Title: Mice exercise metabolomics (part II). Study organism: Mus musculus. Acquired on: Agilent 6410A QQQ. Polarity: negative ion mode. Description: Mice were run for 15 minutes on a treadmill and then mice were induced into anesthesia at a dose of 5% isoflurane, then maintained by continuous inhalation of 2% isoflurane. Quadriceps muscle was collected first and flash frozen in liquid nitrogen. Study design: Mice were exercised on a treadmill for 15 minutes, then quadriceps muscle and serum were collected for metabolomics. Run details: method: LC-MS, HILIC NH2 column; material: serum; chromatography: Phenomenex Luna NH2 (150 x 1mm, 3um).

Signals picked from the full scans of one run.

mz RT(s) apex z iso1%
335.906 1779 8.6e2 - -
198.957 1779 8.2e2 - -
134.896 1780 2.1e3 - -
235.183 1780 1.4e3 - -
199.172 1780 1.3e3 - -
280.985 1780 1.0e3 - -
417.073 1780 9.7e2 - -
310.903 1780 9.4e2 - -
291.097 1780 6.7e2 - -
289.911 1781 7.6e2 - -
280.991 1782 9.1e2 - -
284.274 1782 7.6e2 - -
263.062 1784 8.6e2 - -
211.939 1784 7.3e2 - -
290.911 1784 7.0e2 - -
334.153 1784 6.6e2 - -
292.898 1785 1.2e3 - -
276.940 1785 8.1e2 - -
325.024 1786 1.5e3 - -
364.895 1786 1.4e3 - -
339.036 1786 1.2e3 - -
234.011 1786 7.5e2 - -
396.867 1787 1.0e3 - -
208.073 1788 1.6e3 - -
444.980 1788 7.2e2 - -
257.930 1789 1.3e3 - -
199.809 1789 9.9e2 - -
272.889 1790 2.2e3 - -
130.996 1790 8.8e2 - -
311.909 1790 7.5e2 - -
180.991 1790 7.3e2 - -
417.079 1791 9.2e2 - -
248.049 1792 1.4e3 - -
235.181 1793 1.6e3 - -
330.980 1793 1.0e3 - -
380.976 1793 8.7e2 - -
310.902 1793 8.4e2 - -
176.900 1793 7.3e2 - -
293.179 1794 7.5e2 - -
233.926 1795 2.0e3 - -
444.975 1795 8.0e2 - -
211.933 1795 7.9e2 - -
234.926 1797 2.0e3 - -
134.896 1797 1.8e3 - -
230.988 1797 7.4e2 - -
330.975 1799 1.0e3 - -
345.089 1799 7.1e2 - -
234.007 1799 6.8e2 - -
325.019 1800 1.4e3 - -
173.960 1800 1.1e3 - -
211.065 1800 7.8e2 - -
197.810 1801 1.9e3 - -
314.910 1801 1.4e3 - -
274.059 1801 1.1e3 - -
352.863 1801 7.8e2 - -
259.924 1801 7.2e2 - -
350.859 1801 6.6e2 - -
233.927 1802 2.2e3 - -
280.987 1802 8.2e2 - -
289.911 1802 8.2e2 - -
276.937 1802 7.1e2 - -
287.912 1803 1.6e3 - -
209.938 1803 1.6e3 - -
196.905 1803 1.0e3 - -
233.043 1803 6.8e2 - -
227.204 1804 1.5e3 - -
198.959 1804 6.9e2 - -
227.203 1805 1.6e3 - -
311.914 1805 8.7e2 - -
271.090 1805 8.2e2 - -
212.931 1805 6.6e2 - -
234.004 1807 7.4e2 - -
394.979 1807 6.5e2 - -
594.964 1808 8.3e2 - -
292.894 1809 1.2e3 - -
209.070 1809 1.1e3 - -
968.001 1809 6.7e2 - -
327.026 1810 7.2e2 - -
195.037 1811 7.1e2 - -
365.036 1811 6.6e2 - -
339.033 1813 1.1e3 - -
345.093 1813 7.2e2 - -
195.908 1814 7.0e2 - -
171.142 1815 1.8e3 - -
364.893 1815 1.1e3 - -
417.074 1815 1.1e3 - -
263.057 1815 9.7e2 - -
284.268 1815 9.6e2 - -
356.997 1815 7.3e2 - -
855.980 1815 6.9e2 - -
146.028 1815 6.9e2 - -
235.186 1816 1.4e3 - -
256.241 1816 1.3e3 - -
136.894 1816 9.4e2 - -
335.905 1816 9.0e2 - -
275.108 1816 8.4e2 - -
121.034 1816 7.7e2 - -
290.906 1816 6.8e2 - -
174.957 1817 1.4e3 - -
330.923 1818 1.7e3 - -
199.811 1818 9.9e2 - -
230.993 1818 7.3e2 - -
287.915 1819 1.5e3 - -
177.044 1819 1.2e3 - -
313.911 1819 1.1e3 - -
174.961 1819 1.1e3 - -
330.978 1819 9.7e2 - -
211.937 1819 6.8e2 - -
115.079 1820 2.0e3 - -
211.068 1820 7.9e2 - -
271.090 1821 8.2e2 - -
209.066 1822 9.6e2 - -
280.986 1823 9.3e2 - -
260.920 1824 7.0e2 - -
274.884 1824 6.7e2 - -
180.993 1825 8.4e2 - -
234.007 1825 8.0e2 - -
271.085 1825 7.9e2 - -
208.075 1826 2.0e3 - -
366.888 1826 8.3e2 - -
198.957 1826 6.7e2 - -
263.056 1827 1.0e3 - -
329.925 1827 6.9e2 - -
195.813 1828 2.1e3 - -
310.905 1828 9.6e2 - -
230.987 1829 7.8e2 - -
211.933 1829 7.2e2 - -
130.995 1829 7.2e2 - -
334.148 1829 6.9e2 - -
235.183 1830 1.3e3 - -
274.053 1830 1.1e3 - -
225.082 1830 7.5e2 - -
265.148 1831 2.0e3 - -
209.936 1831 1.7e3 - -
544.968 1831 9.3e2 - -
209.069 1831 8.8e2 - -
143.110 1832 1.8e3 - -
271.165 1832 7.7e2 - -
350.862 1833 7.2e2 - -
121.031 1834 1.0e3 - -
259.923 1834 9.1e2 - -
160.845 1834 8.4e2 - -
396.867 1834 8.4e2 - -
225.078 1834 6.7e2 - -
235.184 1836 1.3e3 - -
199.173 1836 1.1e3 - -
162.841 1837 7.4e2 - -
212.932 1837 6.8e2 - -
136.941 1838 1.3e3 - -
129.095 1840 1.0e3 - -
396.872 1840 8.8e2 - -
276.934 1841 6.9e2 - -
314.908 1842 1.3e3 - -
806.990 1842 9.8e2 - -
284.273 1842 6.9e2 - -
345.096 1842 6.7e2 - -
196.909 1843 8.8e2 - -
444.984 1843 6.9e2 - -
337.905 1844 6.7e2 - -
209.939 1845 1.5e3 - -
330.982 1845 8.9e2 - -
313.917 1845 7.2e2 - -
211.066 1846 7.5e2 - -
290.909 1846 6.8e2 - -
272.888 1847 1.9e3 - -
199.807 1847 1.4e3 - -
339.037 1847 1.1e3 - -
329.097 1847 8.6e2 - -
259.927 1847 6.8e2 - -
177.043 1848 1.1e3 - -
271.161 1848 1.1e3 - -
174.960 1848 1.0e3 - -
234.926 1849 2.1e3 - -
141.020 1849 8.1e2 - -
330.975 1850 8.5e2 - -
337.901 1850 7.8e2 - -
194.908 1852 2.2e3 - -
280.985 1852 8.5e2 - -
329.923 1852 7.9e2 - -
289.911 1852 7.7e2 - -
195.037 1852 7.2e2 - -
171.139 1853 1.3e3 - -
329.095 1853 6.8e2 - -
248.046 1854 1.6e3 - -
396.868 1854 8.6e2 - -
130.994 1854 8.3e2 - -
180.991 1854 7.5e2 - -
263.060 1856 1.3e3 - -
121.033 1856 9.6e2 - -
345.091 1856 7.8e2 - -
285.102 1857 2.2e3 - -
233.927 1857 2.0e3 - -
276.933 1857 7.6e2 - -
313.909 1857 7.3e2 - -
198.957 1857 6.8e2 - -
284.270 1857 6.6e2 - -
380.975 1858 9.4e2 - -
136.893 1859 7.5e2 - -
225.080 1859 6.9e2 - -
356.996 1860 8.1e2 - -
